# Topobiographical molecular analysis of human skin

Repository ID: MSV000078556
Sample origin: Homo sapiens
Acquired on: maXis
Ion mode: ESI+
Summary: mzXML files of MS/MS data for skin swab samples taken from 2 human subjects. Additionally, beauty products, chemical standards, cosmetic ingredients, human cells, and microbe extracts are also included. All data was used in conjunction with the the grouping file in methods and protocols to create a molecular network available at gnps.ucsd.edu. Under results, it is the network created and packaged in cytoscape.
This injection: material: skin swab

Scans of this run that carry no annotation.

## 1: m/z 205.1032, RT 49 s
<pre>
(188.071,100)
(144.077,19)
(146.058,16)
(118.065,13)
(115.054,11)
(189.074,10)
(142.066,10)
(117.061,9)
(143.077,7)
(132.080,6)
(170.060,6)
(130.066,6)
(147.060,6)
(159.093,5)
(161.946,4)
(166.992,4)
(91.053,4)
(190.076,4)
</pre>

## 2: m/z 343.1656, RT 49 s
<pre>
(163.075,100)
(105.034,44)
(164.080,15)
(106.036,11)
(165.082,7)
(302.680,3)
(242.127,3)
(277.079,3)
(341.267,3)
(110.075,3)
(162.959,3)
(313.168,3)
(324.071,3)
(95.082,3)
(341.191,3)
(263.101,3)
(293.044,3)
</pre>

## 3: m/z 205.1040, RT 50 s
<pre>
(188.071,100)
(146.060,24)
(189.075,15)
(115.055,14)
(143.074,13)
(118.065,11)
(147.060,10)
(91.054,9)
(144.078,8)
(117.056,7)
(159.092,7)
(105.070,7)
(170.066,6)
(131.067,5)
(104.984,4)
(124.953,4)
(144.044,4)
(105.035,4)
</pre>

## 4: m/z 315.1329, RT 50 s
<pre>
(149.060,100)
(105.034,39)
(106.036,12)
(150.062,10)
(171.118,8)
(276.133,7)
(305.110,7)
(121.043,7)
(313.197,7)
(148.040,6)
(181.081,6)
(251.978,6)
(274.932,6)
(293.899,6)
(125.133,6)
(178.091,6)
(291.986,6)
(297.143,6)
</pre>

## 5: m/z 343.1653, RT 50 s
<pre>
(163.076,100)
(105.034,30)
(164.079,13)
(106.036,8)
(326.193,4)
(141.173,3)
(157.081,3)
(162.987,3)
(97.990,3)
(91.055,3)
(279.098,3)
(326.880,3)
(144.103,3)
(155.149,3)
(113.097,3)
(245.190,3)
(97.965,2)
(123.049,2)
</pre>

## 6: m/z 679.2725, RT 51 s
<pre>
(365.135,100)
(337.103,76)
(366.136,25)
(338.103,9)
(367.145,9)
(448.129,8)
(239.273,6)
(344.149,6)
(413.150,6)
(130.061,6)
(334.166,6)
(659.555,5)
(301.066,5)
(409.259,5)
</pre>

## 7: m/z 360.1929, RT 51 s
<pre>
(163.075,100)
(105.033,38)
(164.078,20)
(335.255,4)
(106.034,3)
(258.096,3)
(312.159,3)
(206.159,3)
(279.112,3)
(193.075,2)
(225.006,2)
(261.047,2)
(313.196,2)
</pre>

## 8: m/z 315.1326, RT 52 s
<pre>
(149.059,100)
(105.035,22)
(150.062,17)
(106.051,4)
(244.077,4)
(267.045,4)
(189.128,4)
(313.136,4)
(197.111,3)
(111.074,3)
(243.987,3)
(151.064,3)
(286.118,3)
</pre>

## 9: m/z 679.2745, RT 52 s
<pre>
(365.135,100)
(337.105,69)
(366.138,25)
(338.106,9)
(367.149,9)
(359.066,6)
(453.000,6)
(339.041,5)
(587.487,5)
(326.207,5)
(338.236,5)
(349.905,5)
(381.978,5)
(149.060,5)
(339.136,5)
(343.010,5)
(385.093,5)
(465.249,5)
</pre>

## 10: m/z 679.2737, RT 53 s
<pre>
(365.135,100)
(337.105,86)
(366.142,30)
(338.101,13)
(339.116,8)
(463.565,7)
(569.060,7)
(188.063,7)
(265.091,7)
(368.139,6)
(314.845,5)
(367.138,4)
</pre>

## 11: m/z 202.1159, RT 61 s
<pre>
(188.070,100)
(146.060,27)
(118.065,19)
(144.078,13)
(117.058,11)
(186.089,10)
(159.090,9)
(143.074,8)
(97.061,8)
(105.936,8)
(130.065,7)
(116.064,7)
(155.061,7)
(132.080,7)
(145.064,7)
(157.004,7)
(89.042,6)
(161.107,6)
</pre>

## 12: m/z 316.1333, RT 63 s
<pre>
(149.060,100)
(105.034,36)
(150.063,17)
(106.035,8)
(223.205,6)
(277.231,6)
(83.992,6)
(204.044,6)
(236.076,5)
(183.101,5)
(105.002,5)
(299.258,5)
(139.085,5)
(163.076,5)
(230.033,5)
(263.107,5)
(251.142,5)
(261.146,5)
</pre>

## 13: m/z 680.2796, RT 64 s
<pre>
(365.134,100)
(337.102,74)
(366.136,18)
(338.106,16)
(367.143,8)
(509.144,7)
(336.994,6)
(394.148,6)
(110.077,6)
(337.187,6)
(591.543,6)
(157.957,6)
(317.210,6)
(396.219,6)
(427.281,6)
(512.487,6)
(514.217,6)
(381.112,5)
</pre>

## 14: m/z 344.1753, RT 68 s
<pre>
(163.075,100)
(105.034,52)
(164.079,20)
(165.079,10)
(106.037,8)
(258.031,6)
(184.109,5)
(247.225,5)
(255.130,5)
(314.161,5)
(181.050,5)
(209.977,5)
(319.061,5)
(296.037,5)
(299.076,5)
(153.992,4)
(285.012,4)
(303.026,4)
</pre>

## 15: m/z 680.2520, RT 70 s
<pre>
(365.136,100)
(337.103,69)
(366.138,39)
(367.144,7)
(339.107,5)
(338.110,5)
(511.790,5)
(364.098,4)
(465.227,4)
(469.065,4)
(365.016,4)
(163.071,4)
(199.162,3)
(243.096,3)
(335.142,3)
(261.114,3)
(274.128,3)
(467.069,3)
</pre>

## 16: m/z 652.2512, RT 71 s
<pre>
(337.104,100)
(338.111,27)
(365.123,11)
(339.115,10)
(205.101,8)
(347.221,8)
(245.028,8)
(109.032,7)
(149.057,7)
(142.065,7)
(417.055,7)
(401.126,7)
(583.979,7)
(105.037,6)
(385.351,6)
(542.826,6)
(147.047,6)
(218.069,6)
</pre>

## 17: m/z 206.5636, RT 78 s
<pre>
(188.070,100)
(118.066,38)
(146.059,28)
(189.073,21)
(132.082,13)
(170.064,13)
(175.105,10)
(190.070,9)
(147.069,8)
(142.068,8)
(163.951,8)
(195.043,8)
(133.094,7)
(105.033,7)
(153.055,7)
(204.914,7)
(144.083,6)
(160.069,6)
</pre>

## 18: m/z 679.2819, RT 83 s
<pre>
(365.135,100)
(337.105,65)
(366.138,23)
(338.108,13)
(200.962,7)
(619.672,7)
(105.033,7)
(128.986,7)
(364.892,7)
(370.010,7)
(309.323,6)
(324.074,6)
(317.029,6)
(346.155,6)
(634.340,6)
(367.138,4)
</pre>

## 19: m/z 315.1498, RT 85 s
<pre>
(149.059,100)
(105.033,41)
(150.063,22)
(313.195,9)
(130.088,6)
(137.139,6)
(151.987,6)
(117.073,5)
(154.958,5)
(106.035,5)
(151.052,5)
(275.149,5)
(303.183,5)
(107.085,5)
(181.003,5)
(279.181,5)
(285.180,5)
(295.223,5)
</pre>

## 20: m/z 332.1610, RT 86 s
<pre>
(149.060,100)
(105.034,30)
(150.061,13)
(293.088,6)
(197.130,6)
(293.180,6)
(255.045,5)
(332.157,5)
(295.196,5)
(83.948,4)
(199.182,4)
(232.952,4)
(266.842,4)
(199.025,4)
</pre>

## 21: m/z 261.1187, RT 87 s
<pre>
(198.113,100)
(132.100,89)
(244.111,85)
(240.841,59)
(216.124,57)
(142.072,52)
(114.059,50)
(125.133,50)
(154.975,48)
(213.078,48)
(217.019,48)
(117.056,46)
(120.098,46)
(225.095,46)
(123.051,43)
(144.077,43)
(153.085,43)
(199.064,43)
</pre>

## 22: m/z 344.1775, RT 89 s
<pre>
(163.075,100)
(105.034,37)
(164.079,12)
(165.079,8)
(156.017,7)
(106.036,6)
(112.053,5)
(196.843,5)
(229.129,5)
(329.165,5)
(197.119,5)
(301.115,5)
(179.037,4)
(212.103,4)
(107.039,4)
(110.074,4)
(123.890,4)
(184.114,4)
</pre>

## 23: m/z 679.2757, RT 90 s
<pre>
(365.135,100)
(337.104,74)
(366.136,31)
(367.144,15)
(338.109,13)
(364.337,8)
(287.094,7)
(229.924,7)
(339.099,7)
(364.854,7)
(429.165,7)
(444.093,7)
(661.666,7)
(599.520,7)
(229.120,6)
(566.269,6)
(364.068,6)
(483.344,6)
</pre>

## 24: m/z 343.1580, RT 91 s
<pre>
(163.075,100)
(105.033,45)
(164.078,23)
(106.038,8)
(181.078,7)
(340.225,7)
(258.020,6)
(269.166,6)
(112.095,6)
(129.076,6)
(325.085,6)
(159.943,6)
(309.141,6)
(313.231,6)
(318.142,6)
(150.989,5)
</pre>

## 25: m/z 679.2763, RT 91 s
<pre>
(365.137,100)
(337.104,37)
(366.136,30)
(339.115,10)
(338.105,8)
(435.512,8)
(211.134,8)
(365.060,7)
(261.076,7)
(458.893,7)
(531.604,6)
(171.991,6)
(363.389,6)
(106.034,6)
(366.040,6)
(413.158,6)
(458.025,6)
(473.161,6)
</pre>

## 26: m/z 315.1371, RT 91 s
<pre>
(149.060,100)
(105.034,28)
(150.061,14)
(118.974,7)
(311.057,6)
(230.881,6)
(247.018,6)
(147.078,6)
(229.159,6)
(230.990,6)
(266.193,5)
(313.192,5)
(313.221,5)
(313.143,5)
</pre>

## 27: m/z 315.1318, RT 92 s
<pre>
(149.060,100)
(105.034,29)
(150.062,18)
(313.197,12)
(163.920,5)
(301.138,5)
(160.986,5)
(215.140,5)
(235.100,5)
(245.019,5)
(267.183,5)
(284.891,5)
(180.856,4)
(312.078,4)
(160.043,4)
(218.907,4)
(112.044,4)
(157.084,4)
</pre>

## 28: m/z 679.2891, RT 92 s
<pre>
(365.136,100)
(337.101,42)
(366.137,21)
(338.109,18)
(367.146,8)
(555.964,7)
(651.567,6)
(327.160,6)
(530.060,6)
(263.007,6)
(138.067,5)
(155.079,5)
(168.037,5)
(179.005,5)
(327.056,5)
(365.060,5)
(371.078,5)
(472.080,5)
</pre>

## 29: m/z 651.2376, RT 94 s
<pre>
(337.103,100)
(338.111,35)
(339.105,22)
(365.141,10)
(413.126,7)
(446.052,7)
(200.999,7)
(369.193,6)
(520.059,6)
(200.109,6)
(252.034,6)
(261.111,6)
(562.491,6)
(632.818,6)
(135.113,6)
(366.142,6)
(389.052,6)
(163.069,6)
</pre>

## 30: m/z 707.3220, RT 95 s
<pre>
(365.136,100)
(366.140,32)
(165.076,11)
(565.475,11)
(105.037,11)
(173.006,10)
(233.095,10)
(261.150,10)
(663.339,10)
(315.954,9)
(441.157,9)
(244.068,9)
(430.802,9)
(624.607,9)
(167.108,9)
(201.050,9)
(705.384,6)
</pre>
